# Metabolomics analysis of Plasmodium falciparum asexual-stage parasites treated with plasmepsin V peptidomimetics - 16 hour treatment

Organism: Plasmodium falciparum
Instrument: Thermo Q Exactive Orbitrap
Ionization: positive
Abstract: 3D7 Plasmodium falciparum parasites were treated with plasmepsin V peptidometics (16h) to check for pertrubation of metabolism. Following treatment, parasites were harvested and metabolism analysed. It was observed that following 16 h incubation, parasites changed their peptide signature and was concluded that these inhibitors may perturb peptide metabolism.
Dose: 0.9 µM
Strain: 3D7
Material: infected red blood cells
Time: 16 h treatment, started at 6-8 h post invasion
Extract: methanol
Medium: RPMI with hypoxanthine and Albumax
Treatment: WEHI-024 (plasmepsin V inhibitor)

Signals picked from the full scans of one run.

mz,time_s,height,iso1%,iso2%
212.129,726,1.3e5,-,-
340.178,726,8.4e4,-,-
308.006,726,8.0e4,-,-
340.328,726,7.7e4,-,-
351.996,726,7.1e4,-,-
246.108,726,6.5e4,-,-
340.203,726,5.3e4,-,-
227.213,726,4.7e4,-,-
224.101,726,4.3e4,-,-
280.162,726,3.8e4,-,-
212.087,727,2.5e5,-,-
479.942,727,7.4e4,-,-
733.252,727,6.1e4,-,-
301.111,727,6.0e4,-,-
283.128,727,4.5e4,-,-
215.139,727,3.6e4,-,-
202.043,727,2.6e5,-,-
373.978,727,1.4e5,-,-
330.014,727,7.1e4,-,-
257.151,727,6.9e4,-,-
231.185,727,4.6e4,-,-
301.990,727,4.6e4,-,-
162.050,728,1.0e5,-,-
329.174,728,1.0e5,-,-
402.144,728,5.3e4,-,-
326.280,728,3.8e4,-,-
242.158,729,1.7e5,-,-
100.112,729,1.1e5,-,-
413.970,729,6.3e4,-,-
223.074,729,5.6e4,-,-
166.975,729,5.2e4,-,-
143.034,729,4.6e4,-,-
212.016,729,4.5e4,-,-
304.248,731,3.8e4,-,-
178.071,732,2.1e5,-,-
224.128,732,2.0e5,-,-
196.081,732,1.3e5,-,-
223.019,732,8.6e4,-,-
227.152,732,6.2e4,-,-
147.113,732,5.7e4,-,-
226.180,732,5.2e4,-,-
247.128,733,1.6e5,-,-
300.098,733,1.0e5,-,-
413.790,733,8.0e4,-,-
201.037,733,7.7e4,-,-
130.050,733,6.3e4,-,-
253.129,733,6.1e4,-,-
778.826,733,4.8e4,-,-
173.129,733,3.8e4,-,-
216.123,734,2.9e5,-,-
199.060,734,6.1e4,-,-
177.091,734,5.8e4,-,-
337.160,735,1.6e5,-,-
116.102,735,1.5e5,-,-
328.161,736,7.7e4,-,-
246.091,736,7.1e4,-,-
189.073,736,6.0e4,-,-
88.076,736,5.9e4,-,-
340.337,736,5.6e4,-,-
245.186,737,1.3e5,-,-
257.152,737,6.8e4,-,-
279.120,738,8.2e4,-,-
731.239,738,6.1e4,-,-
342.265,738,6.0e4,-,-
305.991,738,5.9e4,-,-
296.051,738,5.8e4,-,-
231.134,739,2.6e5,-,-
117.068,739,2.0e5,-,-
284.222,739,7.5e4,-,-
265.998,739,7.3e4,-,-
456.351,739,7.2e4,-,-
130.966,739,5.7e4,-,-
238.071,739,5.3e4,-,-
190.107,739,5.2e4,-,-
342.238,740,1.3e5,-,-
281.113,740,8.8e4,-,-
327.999,740,5.4e4,-,-
116.038,741,1.5e5,-,-
200.027,741,1.2e5,-,-
371.962,741,7.4e4,-,-
787.666,741,5.8e4,-,-
116.085,742,3.5e5,-,-
116.058,742,2.8e5,-,-
154.026,742,7.1e4,-,-
274.936,742,4.4e4,-,-
579.945,742,4.3e4,-,-
116.105,743,1.5e5,-,-
453.278,743,6.5e4,-,-
158.092,743,6.1e4,-,-
340.203,743,5.7e4,-,-
116.062,744,2.8e5,-,-
314.084,744,2.7e5,-,-
160.034,744,1.1e5,-,-
251.164,744,8.7e4,-,-
212.128,744,8.5e4,-,-
462.349,744,7.9e4,-,-
334.865,744,5.7e4,-,-
143.081,745,2.6e5,-,-
302.565,745,7.6e4,-,-
632.846,745,6.2e4,-,-
